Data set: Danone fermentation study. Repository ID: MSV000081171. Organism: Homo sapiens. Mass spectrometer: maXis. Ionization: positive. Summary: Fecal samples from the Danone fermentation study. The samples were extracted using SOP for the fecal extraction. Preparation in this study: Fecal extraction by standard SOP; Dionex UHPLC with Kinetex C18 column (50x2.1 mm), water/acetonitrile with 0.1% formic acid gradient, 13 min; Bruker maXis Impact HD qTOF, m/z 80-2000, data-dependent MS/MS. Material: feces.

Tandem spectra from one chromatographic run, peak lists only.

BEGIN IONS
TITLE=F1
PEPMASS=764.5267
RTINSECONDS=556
87.0411 7
99.0793 10
117.0900 10
157.1207 11
175.1324 9
186.1250 5
197.1130 7
206.1376 6
233.1771 12
235.1599 12
325.2156 6
337.1066 5
447.2979 8
496.3274 6
525.3588 6
737.4993 8
761.8463 7
762.1804 5
762.5206 44
762.8781 23
763.0139 41
764.5288 100
END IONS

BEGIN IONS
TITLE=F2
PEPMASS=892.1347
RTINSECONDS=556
99.0796 20
101.0969 17
115.0720 25
117.0899 100
157.1177 29
159.1389 18
175.1326 62
186.1257 44
215.1449 24
233.1721 40
244.1643 33
264.2747 18
273.1864 33
291.2113 23
302.2118 21
389.2503 19
447.3177 17
505.3378 24
563.3787 24
795.5488 25
889.6396 39
890.6338 28
END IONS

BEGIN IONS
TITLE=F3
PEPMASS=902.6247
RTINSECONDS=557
99.0790 2
101.0936 1
117.0897 3
175.1297 2
176.1357 2
233.1760 2
244.1663 1
273.1882 2
337.0996 1
360.2538 2
447.2935 2
505.3358 2
563.3790 2
732.6635 2
737.5010 2
898.6963 2
899.1336 2
899.6370 5
900.1458 16
900.2869 1
900.6474 19
902.6242 100
END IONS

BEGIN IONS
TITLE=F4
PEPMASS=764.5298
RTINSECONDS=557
99.0783 7
101.0691 8
117.0907 8
157.1223 22
175.1329 9
206.1352 5
215.1595 6
267.1716 6
307.2645 6
371.2397 7
447.2963 5
505.3339 7
554.3672 5
554.8760 6
563.3821 5
679.4636 5
737.5059 5
762.1998 8
762.5163 51
762.8718 13
763.0161 52
764.5263 100
END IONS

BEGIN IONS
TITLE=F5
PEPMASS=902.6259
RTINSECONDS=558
99.0789 3
115.0742 2
117.0899 3
175.1300 3
186.1214 1
233.1721 2
331.2255 1
389.2519 2
505.3360 2
563.3865 2
619.4066 1
621.4267 2
679.4578 2
737.4981 2
795.5479 2
853.5820 2
892.1476 2
899.1190 3
899.6702 4
900.1481 20
900.6481 20
902.6262 100
END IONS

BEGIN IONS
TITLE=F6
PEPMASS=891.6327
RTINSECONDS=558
99.0807 27
101.0937 48
115.0740 20
117.0890 100
118.0941 21
157.1217 31
159.1363 24
175.1321 79
215.1429 34
233.1741 72
244.1652 52
273.1932 35
291.2189 24
302.2104 49
331.2262 36
389.2505 32
447.2998 27
621.4162 30
679.4592 37
737.4938 22
887.5992 29
889.6465 24
END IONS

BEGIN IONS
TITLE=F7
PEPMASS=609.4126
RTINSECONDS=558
81.0308 6
99.0817 5
101.0950 5
115.0755 4
117.0909 11
197.0792 3
215.1470 8
233.1729 7
244.1640 10
263.1590 3
283.2680 5
305.8720 4
342.2206 3
389.2426 4
423.3571 4
438.2870 7
447.2976 7
505.3372 4
583.3896 4
602.4440 3
606.3909 3
609.4159 100
END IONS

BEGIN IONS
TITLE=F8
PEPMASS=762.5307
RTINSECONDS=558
81.0288 63
87.0428 81
99.0790 53
101.0702 37
101.0962 39
117.0901 28
175.1346 63
233.1727 32
286.8582 44
363.9180 30
380.2437 31
389.2470 32
409.2648 34
525.3534 40
554.3721 34
641.4343 34
679.4653 33
737.5023 52
739.5173 35
759.5126 35
760.0394 37
760.5302 100
END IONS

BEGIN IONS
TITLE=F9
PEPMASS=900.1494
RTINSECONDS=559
81.0300 8
115.0735 12
117.0895 17
157.1217 8
215.1454 7
233.1724 10
302.2109 12
371.2358 6
429.2847 7
447.2961 15
503.3186 10
505.3332 12
563.3772 9
622.4146 9
679.4534 11
737.5141 12
738.5052 6
795.5608 8
796.5446 9
897.6742 9
898.1733 10
900.1500 100
END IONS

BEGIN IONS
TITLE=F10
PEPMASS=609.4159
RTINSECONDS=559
87.0412 2
117.0903 9
175.1294 6
177.1157 3
186.1262 3
215.1438 5
244.1678 4
247.8290 2
248.1656 4
267.1760 7
273.1745 3
331.2237 3
389.2470 4
445.2825 3
447.2917 4
496.3297 5
505.3430 3
545.3673 3
563.3788 3
607.4285 2
607.4857 3
609.4146 100
END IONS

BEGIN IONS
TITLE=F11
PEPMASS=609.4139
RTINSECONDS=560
81.0293 6
117.0910 7
175.1321 4
186.1244 8
228.8180 3
233.1735 3
244.1641 2
247.8305 6
267.1832 5
273.1843 3
305.8743 3
313.1983 2
409.2672 3
447.2948 5
487.3214 3
496.3327 5
525.3508 3
563.3818 4
603.4091 3
606.4637 3
607.4864 3
609.4152 100
END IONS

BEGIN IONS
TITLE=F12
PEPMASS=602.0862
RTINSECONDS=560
81.0288 28
99.0806 44
117.0901 65
118.0949 26
157.1249 33
175.1339 81
215.1397 39
233.1755 39
244.1651 25
247.8286 100
248.1606 36
267.1742 64
302.2063 32
319.1892 51
389.2477 62
409.2705 26
438.3017 32
447.2895 64
467.3197 41
505.3341 39
563.3770 55
599.4060 35
END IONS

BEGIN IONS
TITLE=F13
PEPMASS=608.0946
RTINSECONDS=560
81.0301 38
87.0423 26
117.0910 100
186.1222 44
215.1447 47
228.8210 44
233.1754 43
244.1694 48
247.8342 33
267.1764 70
267.8488 29
273.1920 49
351.7243 32
371.2367 31
389.2519 58
409.2605 32
438.2862 39
438.7948 32
447.2961 30
505.3275 42
605.4424 26
606.4294 29
END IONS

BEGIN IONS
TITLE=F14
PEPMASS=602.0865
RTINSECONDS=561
81.0303 75
99.0773 34
117.0885 100
157.1019 40
157.1161 31
175.1303 47
215.1454 69
233.1756 32
244.1620 50
247.8295 73
248.1647 47
267.1814 35
273.1868 32
380.2463 33
389.2549 61
409.2681 31
438.2889 49
447.2926 56
467.3085 31
496.3278 46
505.3392 72
563.3751 43
END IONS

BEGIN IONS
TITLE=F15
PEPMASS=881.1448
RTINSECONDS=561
87.0419 27
99.0793 60
101.0950 25
108.0853 41
115.0723 30
117.0897 89
118.0933 11
137.1073 20
157.1228 38
159.1367 16
166.1282 27
175.1315 100
204.1542 70
231.1572 11
233.1730 90
262.1948 46
291.2136 36
349.2605 35
407.3149 13
599.4302 14
878.6293 18
879.2977 16
END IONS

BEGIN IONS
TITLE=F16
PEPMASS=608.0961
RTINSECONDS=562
81.0292 25
117.0886 43
186.1263 35
233.1748 35
244.1645 36
247.8299 44
248.1635 57
267.1783 100
273.1864 59
302.2050 24
305.8747 24
325.2196 23
331.2112 40
351.2252 38
380.7476 37
389.2509 49
438.2948 31
447.2913 71
468.3169 23
487.3133 21
505.3423 47
563.3708 35
END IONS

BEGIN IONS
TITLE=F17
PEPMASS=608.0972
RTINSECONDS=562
81.0308 55
87.0423 35
99.0805 53
117.0901 54
157.1224 40
175.1334 52
186.1258 60
215.1420 36
233.1727 47
244.1607 73
247.8218 35
248.1660 36
267.1781 100
389.2445 50
409.2654 48
438.7903 48
447.2948 70
503.3154 35
505.3381 45
563.3731 50
605.3909 39
605.4339 40
END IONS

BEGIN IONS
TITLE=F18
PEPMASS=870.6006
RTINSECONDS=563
87.0425 21
88.0479 3
203.1264 6
459.2158 10
460.2218 13
461.2314 7
492.2525 4
505.2229 6
519.2371 4
520.2374 4
521.2422 3
533.2532 58
534.2569 24
592.2670 37
593.2743 100
594.2792 35
595.2817 9
849.5905 7
850.0831 11
850.5723 4
867.6138 4
870.6047 23
END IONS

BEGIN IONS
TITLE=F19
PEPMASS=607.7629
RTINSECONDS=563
81.0292 32
87.0417 28
117.0901 90
157.1192 38
175.1333 59
186.1243 97
228.8147 32
233.1712 34
247.8302 100
248.1618 28
267.1793 43
302.2103 41
305.8718 48
313.1994 30
389.2523 60
409.7709 38
447.2935 83
496.3348 33
505.3362 66
563.3779 57
604.4186 35
605.4346 39
END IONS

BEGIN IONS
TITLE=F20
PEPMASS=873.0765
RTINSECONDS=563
87.0428 20
99.0802 5
115.0742 6
117.0892 5
459.2180 7
460.2273 8
461.2321 7
505.2194 4
519.2313 5
533.2539 42
534.2576 14
592.2688 23
593.2756 79
594.2805 23
595.2833 8
849.5740 6
850.0770 9
870.1031 27
870.6002 24
871.1035 16
871.5742 100
873.0795 85
END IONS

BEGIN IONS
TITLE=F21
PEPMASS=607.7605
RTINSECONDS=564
87.0444 41
175.1315 77
186.1226 100
215.1443 57
244.1659 52
247.8295 88
267.1743 52
273.1886 70
305.8754 48
325.2220 57
351.2276 60
371.2448 59
389.2553 88
409.2649 66
429.2829 55
447.2950 70
467.3106 83
467.8137 48
505.3421 68
563.3774 51
604.4067 55
605.4240 71
END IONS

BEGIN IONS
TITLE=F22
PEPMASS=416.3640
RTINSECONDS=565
129.0652 9
135.0781 7
142.0579 9
150.0706 10
151.0747 100
152.0895 8
165.0870 17
172.0880 6
175.1325 7
178.0601 7
190.0225 6
219.2133 6
288.2396 8
329.1924 6
336.2575 6
341.2038 7
371.2357 7
374.3025 8
388.2772 6
400.3126 6
414.2875 10
416.3628 98
END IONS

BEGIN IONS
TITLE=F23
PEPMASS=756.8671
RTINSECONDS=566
81.0309 60
99.0804 64
101.0943 42
115.0742 52
117.0891 100
157.1032 42
157.1225 84
175.1308 52
215.1440 69
247.8289 48
273.1864 46
302.2075 52
344.9016 50
389.2592 70
438.2878 79
438.7967 50
505.3392 48
554.3762 56
563.3802 60
621.4186 68
679.4578 86
737.5033 61
END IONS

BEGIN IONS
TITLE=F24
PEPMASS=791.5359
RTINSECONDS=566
81.0322 9
99.0780 17
115.0789 11
117.0897 8
157.1209 19
166.1315 9
190.8992 8
206.1413 12
235.1624 16
261.7096 9
291.2263 9
446.2454 12
739.5125 8
747.4965 21
768.5427 17
769.0328 13
769.5298 9
787.5588 17
787.6080 15
789.0504 32
789.5562 32
791.5313 100
END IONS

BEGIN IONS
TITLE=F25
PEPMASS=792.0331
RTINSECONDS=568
81.0281 6
99.0790 13
101.0966 11
115.0757 4
117.0920 9
157.1197 19
186.1322 5
235.1613 6
264.1863 4
337.1025 6
411.2735 5
429.2798 7
445.2193 4
688.3289 5
740.5262 5
768.5229 6
769.0504 7
787.5455 7
789.0550 28
789.5618 36
790.0654 20
792.0307 100
END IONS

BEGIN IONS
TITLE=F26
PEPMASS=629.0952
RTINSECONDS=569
81.0319 7
115.0727 5
117.0895 15
139.0696 6
157.1231 5
186.1251 12
247.1551 5
286.8553 8
313.1954 4
331.7363 4
389.2526 6
389.3103 4
409.2746 6
447.2891 7
467.8252 5
563.3665 5
621.4379 8
622.1117 4
625.4971 5
626.5229 5
627.4506 7
629.0951 100
END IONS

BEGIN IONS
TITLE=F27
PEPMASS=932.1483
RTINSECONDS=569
99.0773 2
117.0901 2
175.1309 2
233.1692 1
362.2549 2
387.2360 2
447.2964 2
505.3440 2
545.3716 1
563.3621 1
621.4176 4
679.4621 4
735.4786 2
795.5426 2
853.5126 1
928.6567 2
929.1692 14
929.5804 2
929.6735 18
930.1732 7
930.6378 22
932.1468 100
END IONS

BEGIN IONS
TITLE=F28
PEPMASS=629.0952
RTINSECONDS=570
99.0787 4
117.0902 8
175.1308 6
186.1241 6
197.1143 4
233.1698 4
247.8264 6
313.1992 5
325.2307 5
371.2365 4
380.2447 4
389.2428 4
438.2967 3
505.3381 4
516.3418 4
621.4190 6
625.4971 4
626.3896 4
626.4186 3
626.5009 5
627.5017 3
629.0937 100
END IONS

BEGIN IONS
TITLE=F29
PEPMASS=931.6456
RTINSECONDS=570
115.0742 1
117.0893 3
175.1333 3
273.1936 1
389.2505 1
447.2892 2
505.3307 2
563.3749 3
621.4155 4
622.4194 2
679.4554 3
737.4998 4
795.5381 2
853.5744 1
880.2665 2
911.6366 2
927.6971 2
928.1592 4
928.6587 5
929.1669 22
929.6678 20
931.6448 100
END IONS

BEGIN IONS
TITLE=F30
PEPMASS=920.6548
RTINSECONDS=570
99.0823 24
115.0735 24
117.0894 100
157.1230 30
175.1318 70
186.1235 19
215.1481 18
233.1710 19
244.1662 27
273.1857 40
291.2084 19
389.2545 24
447.2937 24
505.3380 30
621.4191 24
677.9736 19
679.4574 26
795.5476 23
853.5793 22
916.6209 42
917.1185 35
917.6286 29
END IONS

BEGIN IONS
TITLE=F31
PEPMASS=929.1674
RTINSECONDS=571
81.0292 11
99.0782 12
115.0725 19
117.0898 16
157.1215 12
175.1289 16
186.1203 14
233.1741 11
273.1854 12
389.2469 11
447.2972 25
503.3195 11
505.3344 10
563.3774 11
621.4156 14
679.4530 20
737.4996 28
795.5432 15
796.5583 10
853.5901 20
854.5779 12
929.1650 100
END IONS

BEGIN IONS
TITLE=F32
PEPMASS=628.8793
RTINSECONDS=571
81.0440 4
117.1120 7
175.1655 2
186.1579 6
215.1873 5
233.2193 4
244.2071 2
247.2064 4
247.8798 3
248.2107 3
267.2258 6
273.2414 3
302.2635 2
305.9388 3
389.3319 3
409.3456 2
467.3990 3
621.5408 4
625.6185 8
626.6188 3
627.2279 2
628.8805 100
END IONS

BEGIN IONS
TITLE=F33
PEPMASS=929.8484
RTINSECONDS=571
99.0986 15
117.1122 34
175.1658 20
233.2155 11
389.3241 12
447.3761 20
505.4239 14
563.4888 21
621.5382 20
622.5386 17
679.5942 21
737.6471 26
738.6473 11
795.6831 12
796.6865 13
853.7447 20
854.7410 14
911.8120 14
912.7971 10
920.8395 10
928.3391 20
929.8496 100
END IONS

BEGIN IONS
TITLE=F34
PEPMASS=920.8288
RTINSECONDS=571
87.0592 32
99.0983 28
101.1137 33
117.1123 100
175.1631 60
186.1586 27
215.1843 30
233.2182 42
244.2119 46
273.2390 66
302.2665 53
389.3252 37
447.3814 26
505.4298 47
621.5375 35
679.5872 29
737.6514 28
795.6924 30
916.8006 37
917.3066 65
917.8048 32
918.3088 32
END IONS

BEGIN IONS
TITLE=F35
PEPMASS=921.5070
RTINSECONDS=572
99.1169 36
101.1334 47
115.1180 26
117.1347 100
157.1824 30
175.1975 59
186.1944 44
215.2279 46
233.2628 60
244.2594 41
273.2886 55
291.3265 23
302.3236 39
331.3549 39
389.4081 27
447.4669 32
505.5264 27
563.5907 24
679.7152 37
737.7777 31
795.8483 24
917.4731 55
END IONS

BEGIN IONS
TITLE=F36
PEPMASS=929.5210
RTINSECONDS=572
81.0614 12
87.0757 13
99.1182 15
117.1352 18
175.1975 13
331.3408 14
389.3975 13
447.4634 11
505.5266 28
563.5878 24
621.6559 25
679.7244 29
737.7875 14
795.8442 19
796.8463 11
853.9169 16
854.9152 10
911.9750 11
912.9819 9
927.0469 9
927.5387 9
929.5223 100
END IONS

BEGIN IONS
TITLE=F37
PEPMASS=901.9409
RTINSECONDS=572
87.0758 16
117.1352 3
203.2046 2
258.2577 3
591.6030 2
737.7858 2
823.8577 2
842.2333 2
842.5641 3
849.8920 3
878.9261 6
879.4283 7
879.9327 6
897.9867 4
898.9756 2
899.4637 20
899.6281 2
899.8297 2
899.9661 32
900.0505 2
900.2433 2
901.9421 100
END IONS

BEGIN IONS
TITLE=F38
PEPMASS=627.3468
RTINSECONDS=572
81.0599 40
115.1190 28
117.1336 52
157.1631 33
175.2001 36
186.1932 45
215.2251 33
244.2562 31
247.9246 55
267.2803 82
273.2876 30
313.3162 28
325.3390 29
380.4001 28
389.4023 41
438.4531 35
447.4604 65
505.5300 32
563.5929 52
564.5853 32
621.6593 60
625.7433 100
END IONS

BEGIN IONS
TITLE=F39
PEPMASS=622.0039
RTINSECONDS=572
81.0601 66
99.1168 34
101.1335 27
117.1346 100
157.1815 28
175.1993 26
186.1933 45
215.2274 58
233.2667 28
244.2581 30
247.9253 26
267.2801 35
389.4003 48
409.4219 34
438.4532 55
447.4660 37
467.4828 28
496.5203 28
505.5354 32
554.5828 31
619.6059 73
619.6655 42
END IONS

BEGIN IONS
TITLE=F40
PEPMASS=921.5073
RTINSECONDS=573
99.1164 35
101.1338 41
117.1347 100
157.1814 36
159.1973 28
175.1981 75
186.1951 41
215.2259 55
233.2629 52
244.2583 61
273.2904 50
302.3228 61
331.3495 38
447.4645 32
505.5246 31
563.5909 37
621.6582 28
679.7142 35
737.7778 31
795.8426 37
917.4697 36
917.9773 28
END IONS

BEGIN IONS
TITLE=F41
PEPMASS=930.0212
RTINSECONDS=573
87.0761 9
99.1179 9
117.1352 16
157.1822 9
175.1996 11
233.2617 15
389.4000 13
447.4617 17
505.5283 16
506.5301 8
563.5943 19
564.5964 8
621.6525 24
679.7219 28
737.7790 22
795.8401 16
796.8501 11
853.9075 17
911.9792 9
927.5538 10
928.5031 14
930.0225 100
END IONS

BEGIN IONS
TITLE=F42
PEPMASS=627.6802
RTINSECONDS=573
81.0598 45
99.1176 32
117.1363 52
175.2000 54
186.1940 37
215.2273 33
244.2533 56
247.9200 49
248.2590 30
267.2771 56
273.7894 28
325.3389 51
331.3322 33
380.3890 35
389.4005 26
409.4219 45
447.4629 28
467.9886 32
505.5294 31
563.5856 36
621.6523 59
625.7393 100
END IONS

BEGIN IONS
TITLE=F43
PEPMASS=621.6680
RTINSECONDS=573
81.0608 41
99.1176 55
117.1334 100
157.1828 33
186.1928 37
215.2273 33
233.2627 38
244.2597 47
247.9275 34
248.2557 31
267.2764 55
273.2885 29
302.3191 30
380.3896 70
389.3992 52
409.4198 59
438.4495 55
447.4615 37
467.4886 54
505.5206 47
619.6019 83
619.6755 30
END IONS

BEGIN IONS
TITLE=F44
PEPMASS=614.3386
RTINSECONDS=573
81.0609 54
99.1176 60
108.1270 41
117.1353 100
137.1569 29
157.1657 22
157.1821 24
166.1928 38
175.1973 63
185.1929 25
186.1926 39
195.2240 27
195.8755 27
215.2308 34
233.2612 24
244.2577 26
331.3521 23
447.4620 22
611.6193 38
612.1190 35
612.6503 24
612.7099 29
END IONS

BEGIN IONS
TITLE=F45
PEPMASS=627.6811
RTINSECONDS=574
81.0605 42
87.0753 36
99.1170 45
117.1345 57
175.2011 46
186.1946 76
215.2276 74
244.2589 54
247.9212 61
248.2596 54
267.2772 49
306.3245 42
325.3449 46
389.4017 40
409.4216 40
447.4647 45
467.4833 35
496.5226 37
505.5273 43
563.5948 36
621.6569 49
625.7383 100
END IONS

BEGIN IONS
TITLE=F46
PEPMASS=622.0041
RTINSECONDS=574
81.0609 50
87.0757 37
99.1171 32
117.1338 100
157.1806 33
175.2005 35
186.1954 44
215.2314 32
233.2619 44
244.2599 46
247.9228 52
267.2824 38
380.3959 26
389.4011 53
409.4211 44
409.9241 33
447.4618 60
467.4874 40
467.9874 43
563.5923 39
619.6006 66
619.6725 34
END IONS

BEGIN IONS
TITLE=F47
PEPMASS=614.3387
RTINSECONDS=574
81.0603 21
99.1180 55
108.1265 63
117.1352 95
137.1600 42
157.1809 26
166.1910 45
175.1993 100
186.1942 31
195.2209 26
215.2292 21
224.2597 19
233.2610 46
244.2537 27
259.9427 23
273.2961 21
291.3307 21
505.5107 25
611.6229 32
611.7227 20
612.1282 43
612.6446 24
END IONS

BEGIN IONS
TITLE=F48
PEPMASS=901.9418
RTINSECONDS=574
81.0629 3
87.0753 12
159.1994 3
203.2046 4
244.2565 3
331.3316 3
371.3765 3
533.5259 3
816.3977 4
842.5616 3
856.4323 3
878.9335 12
879.4285 8
879.9324 6
880.4399 4
898.2879 3
898.9977 3
899.4636 20
899.6331 5
899.8691 3
899.9642 32
901.9451 100
END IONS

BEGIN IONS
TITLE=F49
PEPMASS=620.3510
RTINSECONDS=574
81.0605 52
87.0753 32
99.1171 41
117.1331 100
175.1970 44
186.1929 59
228.9024 34
233.2623 37
247.9247 85
248.2626 31
267.2779 52
273.2879 50
302.3254 34
305.9893 33
380.3875 31
389.3989 35
409.4193 45
409.9276 43
438.4529 36
447.4632 90
505.5221 57
563.5934 36
END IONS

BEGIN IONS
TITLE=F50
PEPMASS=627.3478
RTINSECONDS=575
81.0606 52
99.1163 35
117.1347 64
157.1615 44
186.1935 97
215.2247 57
233.2594 31
247.9231 76
248.2589 53
267.2771 78
273.2884 63
302.3237 30
305.9893 62
325.3428 65
389.4028 41
409.4208 33
438.4570 32
447.4650 50
505.5272 49
563.5899 32
621.6547 76
625.7372 100
END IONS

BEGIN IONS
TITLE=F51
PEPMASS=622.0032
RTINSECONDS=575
99.1173 45
117.1337 80
175.1996 36
186.1960 51
215.2217 39
233.2654 58
244.2595 40
247.9240 57
267.2771 50
273.2927 39
302.3219 37
389.4016 39
438.4518 34
447.4642 71
467.4883 34
496.5194 31
505.5305 35
525.5433 39
563.5906 52
619.3153 35
619.6023 100
619.6792 35
END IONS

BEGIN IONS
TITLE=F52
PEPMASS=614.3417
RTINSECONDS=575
87.0745 24
99.1159 50
108.1259 58
115.1161 26
117.1347 100
137.1580 50
157.1802 23
166.1919 38
175.1989 46
186.1925 26
195.8784 46
196.2124 28
215.2278 38
233.2631 40
273.2921 38
313.3163 23
389.4042 40
447.4568 25
505.5236 29
563.5908 30
612.1382 24
612.6298 33
END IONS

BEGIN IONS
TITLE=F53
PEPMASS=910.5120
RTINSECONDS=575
87.0767 29
99.1159 26
101.1331 17
108.1262 45
115.1176 64
117.1347 100
157.1829 26
159.2016 25
166.1895 17
175.1995 70
176.2016 14
195.2144 14
204.2295 27
215.2454 17
233.2603 52
262.2951 40
291.3304 33
349.3894 22
387.4341 16
465.5272 14
599.6527 14
697.7749 17
END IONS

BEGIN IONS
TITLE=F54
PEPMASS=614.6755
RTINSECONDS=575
81.0605 28
87.0759 21
99.1173 26
108.1252 52
115.1178 28
117.1339 100
137.1574 20
157.1822 18
166.1920 43
175.1978 52
186.1945 32
195.2215 19
195.8757 27
215.2287 35
233.2626 48
244.2594 18
253.9394 24
273.2904 17
389.3996 16
447.4605 21
505.5241 33
612.1181 15
END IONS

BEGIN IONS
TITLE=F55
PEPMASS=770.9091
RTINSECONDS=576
81.0583 13
87.0752 22
99.1162 11
117.1353 19
137.1608 17
166.1604 14
175.1965 16
233.2650 27
262.3099 9
302.3253 17
572.7573 35
590.7708 52
591.7766 19
592.7850 14
608.7787 12
752.8972 100
753.8972 59
754.8885 13
767.8196 11
767.8760 26
768.8350 12
769.1473 11
END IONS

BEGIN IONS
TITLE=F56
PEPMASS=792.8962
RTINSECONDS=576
81.0589 7
87.0755 5
101.1087 3
124.1334 6
157.1602 5
157.1787 4
166.1581 10
235.7570 5
313.8260 4
322.3302 3
345.3476 4
365.2734 5
389.3193 4
623.0780 3
702.7778 4
747.7711 6
788.3301 4
788.8560 10
789.5048 4
789.8488 9
790.8839 7
792.8973 100
END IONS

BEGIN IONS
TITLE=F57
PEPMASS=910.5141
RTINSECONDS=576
87.0768 40
99.1169 32
101.1352 39
108.1256 40
115.1173 55
117.1337 77
118.1387 14
137.1559 21
157.1841 29
159.1988 33
175.1990 95
204.2309 37
231.2446 13
233.2624 100
234.2676 14
262.2980 39
291.3258 37
349.3943 32
387.4309 18
425.4702 21
523.5835 14
907.9679 22
END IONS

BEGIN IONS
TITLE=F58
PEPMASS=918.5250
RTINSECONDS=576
99.1164 37
101.1334 28
115.1175 27
117.1340 100
157.1792 30
175.1989 65
215.2254 43
233.2622 48
244.2592 55
273.2910 62
302.3237 42
331.3490 32
389.4075 32
447.4672 49
505.5253 52
563.5920 38
621.6517 54
622.6591 29
679.7211 48
737.7808 46
795.8503 56
916.9732 58
END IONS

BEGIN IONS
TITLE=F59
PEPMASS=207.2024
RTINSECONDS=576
83.0905 7
84.0750 2
84.0952 2
119.1277 1
124.1327 5
125.1167 2
125.1396 1
146.1712 1
148.1428 16
149.1465 2
165.1759 43
166.1597 13
168.1550 1
207.2014 100
END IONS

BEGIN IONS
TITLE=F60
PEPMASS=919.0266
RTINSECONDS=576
99.1170 67
101.1332 54
115.1186 32
117.1344 100
157.1811 35
175.1991 82
186.1938 36
215.2268 53
233.2622 35
244.2584 63
273.2932 73
302.3240 45
389.4040 37
447.4643 34
505.5278 39
563.5892 49
621.6556 59
679.7176 55
737.7807 45
795.8458 46
853.9107 38
917.4669 34
END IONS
